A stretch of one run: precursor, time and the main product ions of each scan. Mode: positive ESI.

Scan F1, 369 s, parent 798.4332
| mass | Intensity % |
| :--- | :--- |
| 120.044 | 3 |
| 137.006 | 5 |
| 190.032 | 19 |
| 201.091 | 7 |
| 272.177 | 11 |
| 288.196 | 4 |
| 305.157 | 3 |
| 341.259 | 3 |
| 375.245 | 7 |
| 390.207 | 3 |
| 424.193 | 100 |

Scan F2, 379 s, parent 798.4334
| mass | Intensity % |
| :--- | :--- |
| 190.032 | 14 |
| 201.091 | 6 |
| 272.177 | 10 |
| 341.258 | 3 |
| 375.246 | 9 |
| 390.205 | 2 |
| 424.194 | 100 |

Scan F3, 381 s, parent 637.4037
| mass | Intensity % |
| :--- | :--- |
| 75.048 | 3 |
| 91.861 | 3 |
| 244.096 | 11 |
| 385.056 | 3 |
| 444.476 | 3 |
| 454.372 | 3 |
| 469.355 | 6 |
| 484.378 | 17 |
| 566.282 | 3 |
| 605.376 | 15 |
| 637.404 | 100 |

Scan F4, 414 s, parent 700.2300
| mass | Intensity % |
| :--- | :--- |
| 91.057 | 71 |
| 149.045 | 3 |
| 167.055 | 23 |
| 223.064 | 25 |
| 225.043 | 28 |
| 268.978 | 12 |
| 281.051 | 11 |
| 283.031 | 3 |
| 285.009 | 56 |
| 297.083 | 4 |
| 299.061 | 81 |
| 355.070 | 100 |
| 359.028 | 54 |
| 362.264 | 3 |
| 371.101 | 24 |
| 373.082 | 5 |
| 429.088 | 18 |
| 650.828 | 3 |

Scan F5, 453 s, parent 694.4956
| mass | Intensity % |
| :--- | :--- |
| 176.177 | 2 |
| 327.075 | 14 |
| 383.141 | 32 |
| 439.203 | 58 |
| 465.123 | 3 |
| 495.265 | 100 |
| 529.897 | 2 |
| 538.894 | 3 |
| 551.327 | 45 |
| 607.391 | 49 |
| 663.452 | 31 |

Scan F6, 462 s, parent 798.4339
| mass | Intensity % |
| :--- | :--- |
| 120.044 | 3 |
| 137.006 | 3 |
| 175.087 | 3 |
| 190.032 | 21 |
| 201.091 | 7 |
| 272.175 | 10 |
| 305.157 | 3 |
| 341.258 | 33 |
| 375.246 | 66 |
| 390.207 | 3 |
| 424.194 | 100 |
| 424.251 | 3 |

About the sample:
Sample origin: Pseudomonas
Instrument: Q Exactive
Fraction: 14
Project: Fractions Pseudomonas
Accession: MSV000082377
